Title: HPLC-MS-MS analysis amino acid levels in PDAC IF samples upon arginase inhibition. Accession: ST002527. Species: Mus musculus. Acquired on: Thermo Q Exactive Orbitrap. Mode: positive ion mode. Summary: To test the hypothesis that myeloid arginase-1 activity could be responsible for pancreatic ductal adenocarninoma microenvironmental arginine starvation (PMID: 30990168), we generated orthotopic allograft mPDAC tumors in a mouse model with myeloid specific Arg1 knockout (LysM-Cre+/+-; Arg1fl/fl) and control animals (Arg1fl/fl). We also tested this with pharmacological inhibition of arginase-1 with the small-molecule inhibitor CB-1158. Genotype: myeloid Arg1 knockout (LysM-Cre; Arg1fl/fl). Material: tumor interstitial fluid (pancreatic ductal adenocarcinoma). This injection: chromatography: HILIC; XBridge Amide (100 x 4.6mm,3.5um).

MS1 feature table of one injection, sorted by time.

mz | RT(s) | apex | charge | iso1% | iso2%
226.890 | 317 | 3.9e4 | - | - | -
399.775 | 317 | 3.8e4 | - | - | -
127.123 | 317 | 3.7e4 | - | - | -
194.066 | 317 | 3.7e4 | - | - | -
410.820 | 317 | 3.4e4 | - | - | -
383.802 | 317 | 3.3e4 | - | - | -
482.404 | 317 | 3.0e4 | - | - | -
394.352 | 317 | 2.9e4 | - | - | -
141.913 | 319 | 1.4e5 | - | - | -
372.258 | 319 | 7.1e4 | - | - | -
393.188 | 319 | 5.0e4 | - | - | -
298.824 | 320 | 7.8e4 | - | - | -
314.798 | 320 | 5.1e4 | - | - | -
166.097 | 320 | 4.9e4 | - | - | -
316.796 | 320 | 3.3e4 | - | - | -
83.052 | 321 | 3.1e4 | - | - | -
213.847 | 323 | 1.5e5 | - | - | -
197.873 | 323 | 1.2e5 | - | - | -
181.899 | 323 | 6.9e4 | - | - | -
82.945 | 323 | 6.5e4 | - | - | -
86.024 | 323 | 4.0e4 | - | - | -
96.922 | 324 | 5.2e5 | - | - | -
114.893 | 324 | 4.1e5 | - | - | -
330.336 | 324 | 2.6e5 | - | - | -
98.919 | 324 | 1.4e5 | - | - | -
207.124 | 324 | 1.3e5 | - | - | -
372.346 | 324 | 1.3e5 | - | - | -
374.362 | 324 | 1.1e5 | 1 | 24 | -
481.240 | 324 | 1.0e5 | - | - | -
416.285 | 324 | 9.5e4 | - | - | -
437.214 | 324 | 8.5e4 | - | - | -
344.315 | 324 | 7.4e4 | - | - | -
356.352 | 324 | 7.3e4 | - | - | -
245.115 | 324 | 7.1e4 | - | - | -
116.891 | 324 | 6.1e4 | - | - | -
172.097 | 324 | 5.8e4 | - | - | -
102.034 | 324 | 4.5e4 | - | - | -
181.170 | 324 | 3.7e4 | - | - | -
444.331 | 324 | 3.0e4 | - | - | -
139.123 | 324 | 2.9e4 | - | - | -
460.311 | 326 | 1.3e5 | - | - | -
316.320 | 326 | 1.0e5 | - | - | -
99.055 | 326 | 6.6e4 | - | - | -
83.065 | 326 | 3.1e4 | - | - | -
466.174 | 327 | 6.5e4 | - | - | -
270.315 | 329 | 6.9e5 | 1 | 18 | -
232.190 | 329 | 6.7e5 | - | - | -
214.180 | 329 | 5.5e5 | 1 | 18 | -
431.239 | 329 | 5.2e5 | - | - | -
299.161 | 329 | 3.1e5 | - | - | -
298.346 | 329 | 3.0e5 | - | - | -
402.269 | 329 | 2.9e5 | - | - | -
96.802 | 329 | 2.8e5 | - | - | -
288.289 | 329 | 2.8e5 | - | - | -
246.152 | 329 | 2.8e5 | - | - | -
358.243 | 329 | 2.3e5 | - | - | -
314.217 | 329 | 1.9e5 | - | - | -
318.279 | 329 | 1.9e5 | - | - | -
423.198 | 329 | 1.8e5 | - | - | -
490.321 | 329 | 1.7e5 | - | - | -
101.095 | 329 | 1.5e5 | - | - | -
326.377 | 329 | 1.5e5 | - | - | -
243.099 | 329 | 1.4e5 | - | - | -
303.173 | 329 | 1.2e5 | - | - | -
469.195 | 329 | 1.2e5 | - | - | -
231.123 | 329 | 1.2e5 | - | - | -
270.191 | 329 | 9.8e4 | - | - | -
274.274 | 329 | 9.6e4 | - | - | -
343.188 | 329 | 9.2e4 | - | - | -
272.222 | 329 | 7.5e4 | - | - | -
250.201 | 329 | 6.2e4 | - | - | -
243.170 | 329 | 5.7e4 | - | - | -
128.107 | 329 | 4.8e4 | - | - | -
253.164 | 329 | 4.4e4 | - | - | -
98.984 | 329 | 3.0e4 | - | - | -
282.279 | 330 | 8.0e5 | 1 | 24 | -
402.358 | 330 | 7.0e5 | 1 | 27 | -
174.149 | 330 | 6.2e5 | 1 | 11 | -
360.362 | 330 | 5.6e5 | 1 | 26 | -
286.310 | 330 | 4.7e5 | 1 | 17 | -
214.253 | 330 | 4.1e5 | 1 | 20 | -
200.237 | 330 | 3.8e5 | - | - | -
430.390 | 330 | 3.3e5 | - | - | -
242.284 | 330 | 3.2e5 | - | - | -
456.403 | 330 | 3.2e5 | 1 | 41 | -
454.389 | 330 | 3.2e5 | - | - | -
452.373 | 330 | 2.9e5 | - | - | -
432.191 | 330 | 2.9e5 | 1 | 33 | -
368.425 | 330 | 2.6e5 | - | - | -
450.358 | 330 | 2.5e5 | 1 | 36 | -
335.221 | 330 | 2.5e5 | 1 | 23 | -
446.293 | 330 | 2.2e5 | - | - | -
446.325 | 330 | 2.0e5 | - | - | -
206.982 | 330 | 2.0e5 | - | - | -
244.263 | 330 | 1.9e5 | - | - | -
467.224 | 330 | 1.7e5 | - | - | -
299.149 | 330 | 1.6e5 | - | - | -
372.274 | 330 | 1.6e5 | - | - | -
476.372 | 330 | 1.5e5 | - | - | -
472.342 | 330 | 1.4e5 | - | - | -
